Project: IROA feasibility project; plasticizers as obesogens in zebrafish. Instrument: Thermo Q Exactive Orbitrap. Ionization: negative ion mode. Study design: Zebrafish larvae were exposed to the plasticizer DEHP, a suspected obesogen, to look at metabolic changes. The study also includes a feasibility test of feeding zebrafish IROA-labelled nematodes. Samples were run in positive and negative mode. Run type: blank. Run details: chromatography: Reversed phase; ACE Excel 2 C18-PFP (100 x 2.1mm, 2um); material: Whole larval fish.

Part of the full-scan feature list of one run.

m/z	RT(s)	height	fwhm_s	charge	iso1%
340.953	112	5.1e4	4	-	-
152.047	112	4.3e4	3	-	-
411.049	112	4.1e4	3	-	-
653.066	112	3.9e4	3	-	-
195.033	112	3.5e4	3	-	-
161.019	112	3.3e4	2	-	-
302.996	112	3.0e4	1	-	-
545.011	112	2.7e4	3	-	-
258.967	112	5.3e4	4	-	-
355.022	112	3.1e4	4	-	-
173.971	112	2.7e4	3	-	-
287.010	112	1.2e5	5	-	-
256.996	112	3.0e4	4	-	-
197.326	112	1.3e5	2	-	-
348.980	112	4.9e4	4	-	-
236.000	112	2.2e4	4	-	-
330.999	113	1.3e5	5	-	-
436.958	113	6.6e4	6	-	-
328.992	113	5.2e4	5	-	-
82.971	113	2.9e4	2	-	-
276.980	113	3.7e4	2	-	-
442.975	113	2.4e4	4	-	-
98.949	114	2.0e4	2	-	-
300.017	114	2.0e4	6	-	-
198.894	114	2.0e4	3	-	-
156.962	114	1.9e4	3	-	-
211.981	114	1.9e4	5	-	-
298.916	115	2.4e4	4	-	-
149.009	115	1.9e4	3	-	-
146.009	115	1.9e4	2	-	-
176.936	115	1.0e5	354	-	-
231.978	115	2.0e4	3	-	-
144.945	116	2.2e4	3	-	-
173.045	116	1.4e5	3	-	-
260.125	116	3.9e4	4	-	-
117.114	116	1.7e4	1	-	-
88.899	117	1.7e5	3	-	-
231.932	117	1.8e4	4	-	-
121.030	117	2.4e4	11	-	-
252.106	117	2.1e4	3	-	-
196.941	117	1.9e4	2	-	-
256.902	117	2.1e4	4	-	-
344.880	118	1.8e4	3	-	-
89.076	119	1.0e5	3	-	-
340.936	119	1.9e4	6	-	-
219.893	119	1.9e4	3	-	-
139.051	119	2.4e4	3	-	-
183.041	119	2.0e4	3	-	-
144.945	119	1.8e4	2	-	-
137.036	120	4.1e4	4	-	-
148.944	120	2.6e4	23	-	-
246.944	121	2.9e4	4	-	-
117.019	121	2.2e4	3	-	-
263.939	121	1.7e4	9	-	-
308.914	122	2.2e4	4	-	-
180.999	122	1.8e4	1	-	-
226.928	122	1.8e4	2	-	-
232.914	122	1.9e4	8	-	-
89.075	123	1.7e5	4	-	-
238.877	123	2.3e4	3	-	-
88.901	123	1.1e5	3	-	-
218.960	123	1.8e4	3	-	-
302.899	124	1.7e4	16	-	-
89.075	124	1.7e5	3	-	-
157.979	125	2.0e4	6	-	-
103.040	125	7.7e4	4	-	-
171.027	125	1.7e4	2	-	-
146.946	125	6.9e4	284	-	-
198.894	126	2.1e4	5	-	-
94.924	126	1.9e4	4	-	-
89.076	126	1.1e5	2	-	-
178.884	126	2.0e4	4	-	-
120.002	127	1.7e4	1	-	-
259.876	127	3.1e4	10	-	-
208.947	128	3.0e4	122	-	-
219.893	128	2.1e4	5	-	-
118.987	129	5.0e4	241	-	-
178.977	129	3.2e4	153	-	-
89.075	129	1.7e5	1	-	-
440.885	129	1.8e4	5	-	-
88.965	129	1.6e5	5	-	-
89.076	130	1.1e5	2	-	-
88.901	130	1.0e5	2	-	-
330.922	130	1.7e4	2	-	-
310.931	130	2.4e4	8	-	-
92.928	131	3.4e4	23	-	-
89.010	131	1.6e5	21	-	-
308.930	131	2.0e4	2	-	-
149.009	131	1.9e4	6	-	-
118.966	131	1.7e4	1	-	-
136.932	131	2.4e4	21	-	-
147.030	132	1.7e5	3	1	4
229.963	133	2.0e4	1	-	-
536.897	133	1.8e4	1	-	-
103.040	133	4.6e4	7	-	-
89.075	134	1.2e5	2	-	-
160.842	134	2.9e4	8	-	-
219.893	134	2.0e4	2	-	-
144.945	134	1.9e4	3	-	-
189.020	135	1.1e5	3	-	-
230.114	135	4.8e4	3	-	-
143.014	135	3.6e4	3	-	-
211.002	135	3.1e4	3	-	-
103.022	135	2.8e4	3	-	-
178.991	135	1.9e4	4	-	-
233.010	135	8.0e4	3	-	-
120.029	135	7.0e4	3	-	-
204.985	135	4.3e4	3	-	-
123.037	135	2.3e4	3	-	-
272.972	135	1.8e4	2	-	-
76.039	136	5.2e4	3	-	-
222.096	136	2.2e4	3	-	-
89.076	136	1.5e5	2	-	-
89.074	136	1.9e5	1	-	-
88.899	136	1.8e5	1	-	-
211.981	136	1.8e4	1	-	-
89.011	137	1.2e5	2	-	-
198.894	137	1.9e4	2	-	-
219.893	137	1.9e4	6	-	-
196.941	137	1.8e4	2	-	-
263.939	138	1.9e4	4	-	-
284.918	139	4.8e4	248	-	-
78.958	140	2.2e4	10	-	-
310.931	140	2.0e4	1	-	-
89.009	140	1.7e5	7	-	-
344.880	140	2.2e4	3	-	-
120.002	140	1.8e4	5	-	-
226.928	142	1.7e4	3	-	-
89.075	142	1.4e5	2	-	-
313.946	142	2.1e4	2	-	-
94.924	143	2.3e4	3	-	-
88.966	144	1.3e5	3	-	-
238.877	144	2.8e4	3	-	-
88.899	144	1.3e5	3	-	-
157.979	145	1.9e4	3	-	-
374.911	145	2.3e4	7	-	-
330.922	145	1.8e4	3	-	-
88.901	145	1.3e5	1	-	-
290.933	146	1.6e4	8	-	-
446.900	146	2.0e4	5	-	-
211.981	147	1.7e4	7	-	-
88.899	149	1.4e5	1	-	-
78.958	150	2.2e4	8	-	-
88.899	150	9.9e4	1	-	-
117.019	150	2.7e4	3	-	-
219.892	150	2.4e4	1	-	-
94.924	150	1.9e4	2	-	-
101.007	150	1.7e4	3	-	-
140.150	151	5.9e4	4	-	-
270.107	151	2.5e4	3	-	-
160.918	151	2.1e4	7	-	-
208.137	152	2.8e4	3	-	-
230.975	152	1.7e4	4	-	-
162.839	152	2.8e4	10	-	-
160.842	153	3.2e4	10	-	-
114.984	153	1.7e4	3	-	-
178.884	153	1.7e4	5	-	-
334.053	153	1.8e4	2	-	-
117.115	153	1.7e4	1	-	-
88.901	153	1.8e5	2	-	-
136.108	154	1.7e5	4	-	-
310.056	154	1.9e4	3	-	-
204.095	154	6.3e4	4	-	-
282.037	154	1.7e4	3	-	-
266.065	154	5.6e4	4	-	-
88.899	154	1.3e5	5	-	-
148.954	154	4.8e4	57	-	-
242.906	155	1.8e4	6	-	-
231.978	156	2.5e4	9	-	-
119.947	156	2.0e4	5	-	-
114.989	156	1.8e4	3	-	-
89.075	156	1.7e5	3	-	-
308.914	156	2.2e4	4	-	-
334.920	157	7.7e4	236	-	-
88.901	158	1.0e5	2	-	-
89.076	158	9.6e4	2	-	-
112.989	158	1.7e4	2	-	-
374.912	159	2.4e4	7	-	-
144.945	159	1.9e4	3	-	-
89.009	159	1.8e5	15	-	-
88.965	161	1.8e5	18	-	-
308.914	161	2.7e4	3	-	-
114.989	162	1.8e4	3	-	-
180.999	162	1.7e4	3	-	-
219.893	162	2.6e4	2	-	-
162.839	162	2.0e4	3	-	-
219.949	163	1.9e4	3	-	-
330.922	163	2.0e4	4	-	-
238.877	164	2.8e4	6	-	-
263.939	165	1.7e4	1	-	-
89.010	165	1.7e5	2	-	-
89.075	165	1.5e5	2	-	-
112.989	165	1.7e4	1	-	-
88.899	165	1.5e5	1	-	-
197.940	165	1.7e4	2	-	-
160.918	166	1.9e4	3	-	-
238.877	167	2.1e4	3	-	-
78.958	167	2.2e4	6	-	-
144.975	168	3.3e4	27	-	-
118.992	168	2.8e4	16	-	-
352.931	168	1.8e4	2	-	-
120.002	169	1.9e4	5	-	-
102.020	169	1.9e4	2	-	-
127.015	169	1.8e4	4	-	-
89.010	170	1.7e5	15	-	-
89.076	170	1.0e5	2	-	-
88.901	170	9.4e4	2	-	-
114.989	170	1.8e4	3	-	-
238.878	171	1.9e4	1	-	-
111.973	172	3.1e4	94	-	-
229.963	172	2.0e4	3	-	-
446.900	172	1.6e4	4	-	-
100.988	173	8.3e4	60	-	-
263.939	173	2.1e4	6	-	-
313.946	173	1.7e4	2	-	-
82.971	174	1.7e4	6	-	-
180.999	174	1.9e4	1	-	-
94.924	174	1.8e4	4	-	-
88.899	176	1.4e5	2	-	-
161.045	176	5.2e4	4	-	-
137.036	176	1.8e5	4	-	-
100.988	176	6.6e4	1	-	-
198.894	176	2.3e4	6	-	-
89.075	177	1.8e5	1	-	-
88.901	178	1.4e5	1	-	-
136.932	178	2.4e4	3	-	-
100.985	178	2.3e4	19	-	-
88.965	179	1.7e5	3	-	-
352.931	179	1.9e4	6	-	-
89.075	179	1.7e5	1	-	-
302.899	180	1.7e4	2	-	-
310.931	181	2.4e4	4	-	-
88.966	182	1.5e5	2	-	-
89.075	182	1.9e5	1	-	-
117.114	183	1.8e4	1	-	-
88.899	183	1.8e5	3	-	-
88.902	183	9.6e4	2	-	-
198.894	183	2.1e4	4	-	-
229.963	184	2.1e4	6	-	-
89.074	185	1.5e5	1	-	-
226.928	185	1.7e4	2	-	-
89.009	186	1.8e5	4	-	-
340.937	186	2.3e4	23	-	-
88.965	186	1.7e5	1	-	-
246.109	187	1.9e4	4	-	-
374.911	187	2.2e4	11	-	-
89.075	187	1.8e5	3	-	-
180.999	187	1.7e4	1	-	-
88.901	188	1.6e5	1	-	-
89.076	189	9.3e4	1	-	-
290.947	189	2.9e4	33	-	-
134.036	190	2.5e4	3	-	-
89.076	191	1.2e5	1	-	-
112.989	191	1.6e4	4	-	-
150.962	192	3.4e4	162	-	-
318.828	192	1.7e4	1	-	-
72.992	193	1.8e5	8	-	-
120.002	193	2.0e4	3	-	-
310.931	193	2.4e4	4	-	-
219.893	193	2.1e4	1	-	-
216.929	194	1.1e5	251	-	-
88.965	194	1.7e5	7	-	-
89.010	195	1.8e5	6	-	-
308.914	195	2.1e4	3	-	-
146.009	195	1.7e4	3	-	-
88.902	195	4.9e4	3	-	-
440.884	195	1.9e4	2	-	-
330.923	196	1.8e4	3	-	-
299.859	196	1.7e4	1	-	-
286.934	197	2.0e4	5	-	-
72.992	198	1.7e5	3	-	-
94.980	198	1.7e4	3	-	-
89.076	198	7.3e4	2	-	-
89.075	199	1.9e5	2	-	-
88.901	200	1.1e5	2	-	-
189.999	200	1.8e4	2	-	-
238.877	200	2.1e4	3	-	-
446.899	200	2.0e4	2	-	-
219.893	201	1.9e4	1	-	-
144.945	201	1.8e4	2	-	-
536.897	203	1.6e4	2	-	-
89.076	204	1.2e5	1	-	-
204.980	204	5.9e4	199	-	-
119.947	204	2.0e4	7	-	-
146.966	204	1.8e4	4	-	-
148.990	205	2.0e4	3	-	-
180.066	205	7.4e4	5	-	-
298.064	205	3.6e4	5	-	-
112.989	205	2.1e4	4	-	-
254.073	205	1.9e5	5	-	-
89.009	205	1.7e5	6	-	-
222.947	205	3.4e4	144	-	-
132.995	205	6.5e4	7	-	-
298.916	205	3.5e4	7	-	-
210.972	205	3.2e4	3	-	-
248.054	205	2.1e4	3	-	-
316.044	206	5.2e4	5	-	-
322.062	206	2.7e4	3	-	-
212.967	206	2.0e4	3	-	-
244.045	206	2.5e4	3	-	-
360.035	206	1.9e4	5	-	-
219.893	206	1.8e4	3	-	-
248.087	206	3.3e4	5	-	-
256.902	206	2.0e4	3	-	-
131.998	206	1.7e4	3	-	-
88.901	206	9.5e4	1	-	-
440.884	206	2.1e4	5	-	-
231.978	207	2.1e4	8	-	-
92.007	207	7.1e4	84	-	-
330.923	207	1.9e4	2	-	-
344.880	207	1.8e4	3	-	-
222.936	207	2.9e4	9	-	-
89.075	207	1.6e5	3	-	-
129.019	207	1.5e5	5	1	5
198.894	207	2.1e4	2	-	-
88.899	208	1.6e5	2	-	-
232.974	208	8.7e4	237	-	-
120.002	208	2.1e4	1	-	-
115.015	208	2.0e4	4	-	-
89.075	211	1.8e5	1	-	-
88.899	211	1.4e5	1	-	-
198.894	211	2.1e4	2	-	-
230.975	211	2.0e4	1	-	-
269.855	211	1.8e4	3	-	-
112.989	211	2.1e4	3	-	-
208.917	213	3.1e4	15	-	-
114.989	214	1.9e4	1	-	-
286.934	214	1.9e4	4	-	-
93.008	214	3.8e4	246	-	-
308.914	214	2.6e4	2	-	-
229.963	214	2.0e4	3	-	-
188.913	215	7.2e4	250	-	-
312.895	215	3.0e4	6	-	-
127.015	215	1.7e4	4	-	-
89.076	215	9.3e4	2	-	-
88.902	215	6.9e4	2	-	-
88.899	216	1.5e5	2	-	-
144.945	217	2.0e4	2	-	-
88.965	217	1.9e5	12	-	-
127.040	217	2.2e4	4	-	-
160.918	217	2.0e4	4	-	-
89.011	218	1.0e5	1	-	-
113.024	218	1.8e4	4	-	-
530.878	218	2.7e4	15	-	-
213.038	218	2.0e4	4	-	-
145.051	218	1.5e5	5	1	10
120.002	219	2.0e4	6	-	-
89.075	219	1.9e5	2	-	-
424.921	219	5.2e4	264	-	-
117.114	219	1.6e4	1	-	-
88.899	219	1.6e5	1	-	-
72.992	220	1.9e5	31	-	-
100.988	220	8.6e4	49	-	-
88.902	220	7.5e4	2	-	-
89.011	220	1.4e5	2	-	-
198.894	220	2.1e4	3	-	-
242.907	220	1.9e4	3	-	-
231.931	220	1.8e4	3	-	-
196.941	221	2.0e4	2	-	-
162.839	221	2.1e4	4	-	-
310.930	221	2.0e4	2	-	-
302.899	221	1.8e4	2	-	-
170.941	222	4.1e4	264	-	-
88.902	222	4.7e4	1	-	-
89.074	223	1.1e5	2	-	-
322.898	223	5.0e4	226	-	-
88.901	224	8.5e4	3	-	-
157.979	224	2.2e4	3	-	-
89.009	224	1.8e5	35	-	-
310.917	226	1.7e4	2	-	-
89.075	226	1.6e5	1	-	-
211.981	226	1.6e4	2	-	-
88.899	227	1.5e5	1	-	-
256.902	227	1.9e4	4	-	-
80.975	227	4.0e4	133	-	-
238.877	227	2.4e4	5	-	-
440.885	227	1.8e4	2	-	-
84.990	227	1.2e5	267	-	-
92.928	227	2.7e4	12	-	-
202.941	227	7.0e4	238	-	-
100.988	228	8.6e4	24	-	-
88.901	228	6.9e4	2	-	-
230.975	228	1.8e4	1	-	-
102.019	228	1.7e4	3	-	-
160.842	229	2.3e4	6	-	-
222.096	229	2.7e4	4	-	-
230.114	230	5.2e4	5	-	-
180.999	230	2.0e4	2	-	-
72.992	231	1.7e5	7	-	-
112.989	231	2.2e4	4	-	-
446.899	231	2.4e4	2	-	-
103.999	231	1.7e4	3	-	-
89.075	231	1.7e5	3	-	-
88.899	232	1.6e5	3	-	-
330.922	232	2.3e4	5	-	-
440.884	232	2.2e4	7	-	-
242.907	232	1.9e4	1	-	-
318.830	232	1.7e4	3	-	-
162.839	233	1.9e4	2	-	-
178.984	233	1.2e5	304	-	-
